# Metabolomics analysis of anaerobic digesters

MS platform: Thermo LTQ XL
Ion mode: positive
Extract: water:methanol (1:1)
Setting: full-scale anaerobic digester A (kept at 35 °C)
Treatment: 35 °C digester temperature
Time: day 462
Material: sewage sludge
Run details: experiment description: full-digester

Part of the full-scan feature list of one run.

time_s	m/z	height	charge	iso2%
7	609.175	7.6e3	-	-
8	60.044	3.8e5	-	-
8	242.284	8.1e3	-	-
10	83.060	1.9e4	-	-
11	286.108	1.6e4	-	-
12	59.060	3.2e5	-	-
13	112.895	1.1e4	-	-
13	326.068	8.7e3	-	-
16	88.075	3.5e5	1	-
16	286.123	1.0e4	-	-
19	64.015	3.8e5	-	-
20	83.060	2.1e4	-	-
21	60.044	3.6e5	-	-
22	59.060	2.9e5	-	-
22	64.015	2.9e5	-	-
23	164.110	1.3e5	-	-
23	180.976	1.1e4	-	-
24	260.933	7.0e4	-	-
24	365.154	1.1e4	-	-
24	262.929	8.5e3	-	-
25	330.209	3.5e5	1	2
25	268.103	1.6e5	1	3
25	344.225	1.4e5	1	3
25	358.241	2.1e4	-	-
25	351.139	1.3e4	-	-
25	286.108	9.1e3	-	-
25	316.194	8.6e4	1	-
26	590.480	1.1e4	-	-
27	105.042	9.0e3	-	-
27	604.496	8.5e3	-	-
27	288.117	7.6e3	-	-
28	576.464	1.1e4	-	-
28	286.105	7.7e3	-	-
29	88.075	3.0e5	-	-
29	59.060	2.5e5	-	-
29	277.960	2.5e4	-	-
29	634.506	1.9e4	-	-
29	620.490	1.7e4	1	-
29	648.522	8.2e3	-	-
30	149.022	1.3e4	-	-
30	468.388	1.2e4	-	-
32	60.044	3.3e5	-	-
33	427.378	6.8e4	1	29
33	279.158	1.6e4	1	-
33	391.284	1.4e4	1	-
33	149.023	1.2e4	-	-
33	537.439	1.1e4	-	-
34	536.436	1.7e4	-	-
34	316.211	7.9e3	-	-
35	270.242	6.7e4	1	-
35	270.279	3.5e4	-	-
35	296.225	1.4e4	-	-
35	414.285	1.2e4	-	-
35	310.241	1.0e4	-	-
35	273.184	8.7e3	-	-
35	313.248	8.3e3	-	-
36	333.300	1.4e5	1	-
36	372.274	8.2e4	1	-
36	267.171	2.8e4	-	-
36	264.159	2.3e4	-	-
36	393.285	1.3e4	-	-
36	568.427	1.2e4	-	-
36	277.127	1.2e4	-	-
36	254.154	1.1e4	-	-
36	242.143	1.1e4	-	-
36	399.250	1.0e4	-	-
36	304.175	9.9e3	-	-
36	275.258	8.5e3	-	-
36	430.243	8.1e3	-	-
37	364.342	3.5e4	1	-
37	391.341	2.9e4	1	-
37	408.368	2.8e4	1	-
37	289.273	1.7e4	-	-
37	315.195	1.7e4	-	-
37	347.315	1.6e4	-	-
37	305.159	1.6e4	-	-
37	394.207	1.6e4	-	-
37	336.202	1.1e4	-	-
37	245.132	1.0e4	-	-
37	377.181	9.9e3	-	-
37	306.300	9.8e3	-	-
37	275.185	8.7e3	-	-
37	228.961	8.6e3	-	-
37	295.226	7.8e3	-	-
38	350.326	8.7e4	1	11
38	308.170	7.7e4	1	-
38	291.143	5.2e4	-	-
38	319.284	4.9e4	1	-
38	151.096	4.3e4	-	-
38	540.534	2.7e4	-	-
38	322.186	1.9e4	-	-
38	512.503	1.2e4	-	-
38	538.519	1.2e4	-	-
38	227.127	1.1e4	-	-
39	336.311	7.0e4	1	-
39	473.264	2.4e4	-	-
39	466.410	2.3e4	-	-
39	568.565	1.6e4	1	-
39	308.279	1.6e4	-	-
39	554.550	1.5e4	1	-
39	526.518	1.4e4	-	-
39	275.175	1.4e4	-	-
39	249.206	1.2e4	-	-
39	371.256	1.1e4	-	-
39	245.988	9.6e3	-	-
39	422.385	8.7e3	-	-
39	244.191	7.8e3	-	-
40	357.311	2.4e5	1	-
40	432.238	2.1e5	1	-
40	415.211	1.7e5	1	-
40	293.105	1.4e4	-	-
40	502.279	1.2e4	-	-
40	524.451	1.1e4	-	-
40	105.042	1.1e4	-	-
40	425.136	6.6e4	-	-
40	445.233	6.4e4	1	-
40	394.352	4.3e4	1	-
40	474.247	2.5e4	-	-
40	377.326	2.2e4	1	-
40	281.102	1.3e4	-	-
40	369.170	1.2e4	-	-
40	235.154	1.1e4	-	-
40	267.123	8.8e3	-	-
41	380.337	6.1e4	1	-
41	570.544	4.2e4	1	-
41	584.560	3.7e4	1	-
41	363.310	3.5e4	-	-
41	556.529	2.7e4	-	-
41	104.992	1.2e4	-	-
41	598.576	1.2e4	-	-
42	64.015	3.5e5	-	-
42	59.060	2.6e5	-	-
42	228.195	1.1e5	1	-
42	287.116	5.1e4	-	-
42	510.435	1.6e4	-	-
42	209.153	1.1e4	-	-
42	542.513	1.1e4	-	-
42	278.117	9.2e3	-	-
42	479.276	7.8e3	-	-
43	214.180	2.4e4	-	-
43	221.174	1.3e4	-	-
43	253.162	9.7e3	-	-
43	279.216	8.8e3	-	-
43	352.306	8.4e3	-	-
44	207.159	1.1e5	-	-
44	243.170	4.4e4	-	-
44	224.185	1.8e4	-	-
44	287.057	1.7e4	-	-
44	276.196	9.5e3	-	-
45	244.227	4.7e4	-	-
45	438.378	3.7e4	1	-
45	231.159	2.5e4	-	-
45	452.394	1.7e4	1	-
45	266.196	1.0e4	-	-
45	335.279	8.5e3	-	-
45	482.368	8.1e3	-	-
45	162.946	7.7e3	-	-
46	424.363	7.9e4	1	-
46	295.120	1.8e4	-	-
46	182.948	1.7e4	-	-
46	249.169	1.6e4	-	-
46	208.154	1.4e4	-	-
46	297.117	7.9e3	-	-
47	88.075	2.7e5	-	-
47	144.982	1.4e5	-	-
47	502.373	8.7e4	1	-
47	159.043	5.3e4	-	-
47	286.237	4.5e4	-	-
47	324.238	3.7e4	-	-
47	382.279	3.1e4	-	-
47	142.016	2.5e4	-	-
47	440.321	2.5e4	-	-
47	498.363	2.2e4	-	-
47	83.060	1.8e4	-	-
47	490.351	1.6e4	-	-
47	111.066	1.6e4	-	-
47	598.451	8.4e3	-	-
48	288.253	3.2e5	-	-
48	482.404	5.7e4	-	-
48	146.980	4.5e4	-	-
48	496.420	3.1e4	-	-
48	172.133	1.1e4	-	-
48	540.409	1.1e4	-	-
48	730.533	7.8e3	-	-
49	193.143	1.6e5	-	-
49	309.227	1.6e5	-	-
49	295.227	1.1e5	-	-
49	297.242	1.1e5	-	-
49	500.378	1.1e5	-	-
49	442.337	1.1e5	-	-
49	384.295	8.8e4	-	-
49	512.415	8.3e4	-	-
49	546.399	6.7e4	-	-
49	526.430	6.6e4	-	-
49	558.421	5.5e4	-	-
49	324.069	5.4e4	-	-
49	468.389	5.3e4	-	-
49	277.216	2.2e4	-	-
49	540.446	2.0e4	-	-
49	389.251	2.0e4	-	-
49	557.410	1.7e4	-	-
49	115.075	1.3e4	-	-
50	284.222	7.2e4	-	-
50	556.441	7.0e4	-	-
50	244.190	4.1e4	-	-
50	400.290	3.9e4	-	-
50	590.425	3.8e4	-	-
50	282.242	2.8e4	-	-
50	614.446	2.4e4	-	-
50	295.211	2.2e4	-	-
50	331.209	2.1e4	-	-
50	308.095	2.0e4	-	-
50	378.322	1.9e4	-	-
50	66.149	1.3e4	-	-
50	347.203	1.3e4	-	-
50	499.371	1.2e4	-	-
50	194.620	8.9e3	-	-
50	256.263	7.4e4	-	-
50	316.284	4.0e4	-	-
50	114.091	3.6e4	-	-
50	165.109	2.5e4	-	-
50	556.404	2.3e4	-	-
50	302.269	2.1e4	-	-
50	246.206	2.0e4	-	-
50	328.321	1.7e4	-	-
50	181.028	1.6e4	-	-
50	140.001	1.4e4	-	-
51	60.044	3.9e5	-	-
51	300.289	1.5e5	1	-
51	258.242	1.0e5	-	-
51	286.273	5.5e4	-	-
51	118.086	2.9e4	-	-
51	168.960	1.0e4	-	-
51	127.050	8.6e3	-	-
52	406.202	1.8e5	1	5
52	101.071	4.2e4	-	-
52	209.138	1.0e4	-	-
53	123.091	1.1e5	-	-
53	316.211	2.5e4	-	-
53	368.424	9.7e3	-	-
53	81.044	9.0e3	-	-
54	242.284	1.3e5	1	-
54	287.117	3.6e4	-	-
54	326.378	1.6e4	-	-
55	291.272	6.8e4	-	-
55	177.043	3.4e4	-	-
55	124.086	2.3e4	-	-
55	60.063	1.3e4	-	-
55	356.352	1.2e4	-	-
56	304.299	1.8e4	-	-
56	358.367	1.5e4	-	-
56	82.052	9.0e3	-	-
56	199.180	8.5e3	-	-
57	59.061	1.0e4	-	-
58	330.336	1.9e4	-	-
58	118.086	1.8e4	-	-
58	165.113	1.5e4	-	-
59	227.175	3.1e4	-	-
59	372.347	8.5e3	-	-
60	302.305	1.5e4	-	-
60	131.081	1.2e4	-	-
61	114.091	1.8e4	-	-
61	289.040	9.5e3	-	-
62	165.113	1.4e4	-	-
62	716.060	1.2e4	-	-
62	124.087	1.0e4	-	-
62	404.206	9.7e3	-	-
62	287.029	7.7e3	-	-
64	81.987	8.5e3	-	-
65	88.063	1.4e4	-	-
65	105.090	8.8e3	-	-
66	114.091	1.6e4	-	-
67	74.096	5.8e4	-	-
69	101.071	1.6e4	-	-
69	316.211	1.4e4	-	-
69	81.044	1.0e4	-	-
70	177.043	1.7e5	-	-
70	181.037	3.5e4	-	-
70	287.116	1.7e4	-	-
70	122.096	1.5e4	-	-
70	195.122	2.9e5	-	-
70	179.040	1.3e5	-	-
70	408.368	9.0e3	-	-
71	59.060	3.6e5	-	-
72	217.104	2.7e4	-	-
72	127.050	1.3e4	-	-
72	173.078	1.0e4	-	-
72	424.362	1.0e4	-	-
72	662.044	9.0e3	-	-
74	232.043	1.7e4	-	-
76	452.394	8.3e3	-	-
76	124.040	8.2e3	-	-
77	482.404	1.7e4	-	-
77	60.063	8.1e3	-	-
77	397.294	7.6e3	-	-
78	709.072	9.2e4	-	-
78	234.040	1.0e4	-	-
78	468.388	9.4e3	-	-
79	713.066	2.1e5	-	-
79	711.069	1.8e5	-	-
79	287.043	4.0e4	-	-
79	285.032	1.5e4	-	-
80	338.050	8.4e4	-	-
80	336.053	3.7e4	-	-
80	707.075	2.5e4	-	-
80	496.420	9.4e3	-	-
80	344.041	8.2e3	-	-
81	164.110	1.8e5	1	7
81	283.049	4.0e4	-	-
81	168.122	3.9e4	-	-
81	342.044	2.7e4	-	-
81	133.085	2.0e4	-	-
81	721.054	1.3e4	-	-
81	243.097	1.1e4	-	-
81	194.070	8.1e3	-	-
82	715.063	1.6e5	-	-
82	179.040	1.3e5	-	-
82	717.060	9.2e4	-	-
82	151.096	8.2e4	-	-
82	285.046	6.4e4	-	-
82	458.346	4.4e4	1	-
82	306.263	2.2e4	-	-
82	712.066	1.7e4	-	-
82	339.048	9.6e3	-	-
82	222.184	9.0e3	-	-
82	311.540	7.7e3	-	-
83	719.057	4.3e4	-	-
83	289.040	1.6e4	-	-
83	88.063	1.3e4	-	-
85	114.091	1.4e4	-	-
85	122.096	7.9e3	-	-
86	196.067	9.2e3	-	-
86	512.413	7.9e3	-	-
87	196.125	2.0e4	-	-
87	256.263	1.3e4	-	-
88	79.989	2.1e5	-	-
88	83.060	5.7e4	-	-
89	210.133	3.1e4	-	-
89	89.059	2.8e4	-	-
89	230.046	1.5e4	-	-
89	245.076	1.0e4	-	-
90	59.060	3.2e5	-	-
90	81.988	1.4e4	-	-
90	287.116	1.3e4	-	-
90	95.060	7.7e3	-	-
90	175.096	6.3e4	-	-
90	212.149	4.6e4	-	-
92	340.047	6.1e4	-	-
94	502.372	3.2e4	-	-
94	438.378	1.7e4	-	-
95	146.980	2.1e4	-	-
96	285.032	1.1e4	-	-
97	159.043	2.7e4	-	-
99	59.060	3.1e5	-	-
99	81.987	1.8e4	-	-
100	164.109	1.2e5	-	-
100	101.071	1.9e4	-	-
100	74.096	4.6e4	-	-
101	64.015	1.7e5	-	-
102	79.989	2.8e5	-	-
102	105.090	9.3e3	-	-
102	287.029	7.9e3	-	-
103	105.042	8.0e3	-	-
106	142.016	1.7e4	-	-
106	88.063	1.0e4	-	-
107	79.989	2.7e5	-	-
107	714.063	1.4e4	-	-
107	114.091	1.2e4	-	-
107	165.113	8.9e3	-	-
108	735.993	7.6e3	-	-
110	288.110	8.8e3	-	-
111	60.044	2.6e5	-	-
111	733.997	8.7e3	-	-
111	266.124	2.4e4	1	-
112	243.287	1.3e4	-	-
112	81.988	1.1e4	-	-
112	96.921	8.4e3	-	-
113	64.015	1.9e5	-	-
113	123.091	4.7e4	-	-
114	79.989	3.3e5	-	-
114	164.110	1.6e5	-	-
114	199.180	7.7e3	-	-
115	242.284	6.2e4	-	-
115	81.044	9.4e3	-	-
117	731.998	8.2e3	-	-
118	79.989	3.5e5	-	-
118	59.060	3.1e5	-	-
118	81.987	1.3e4	-	-
118	304.299	1.0e4	-	-
119	60.044	2.9e5	-	-
121	283.035	7.9e3	-	-
122	64.015	1.9e5	-	-
123	60.044	2.6e5	-	-
126	256.175	6.1e4	-	-
127	59.060	3.0e5	-	-
127	468.388	8.5e3	-	-
127	200.902	7.6e3	-	-
128	735.992	7.9e3	-	-
129	64.015	2.0e5	-	-
129	239.148	1.3e5	-	-
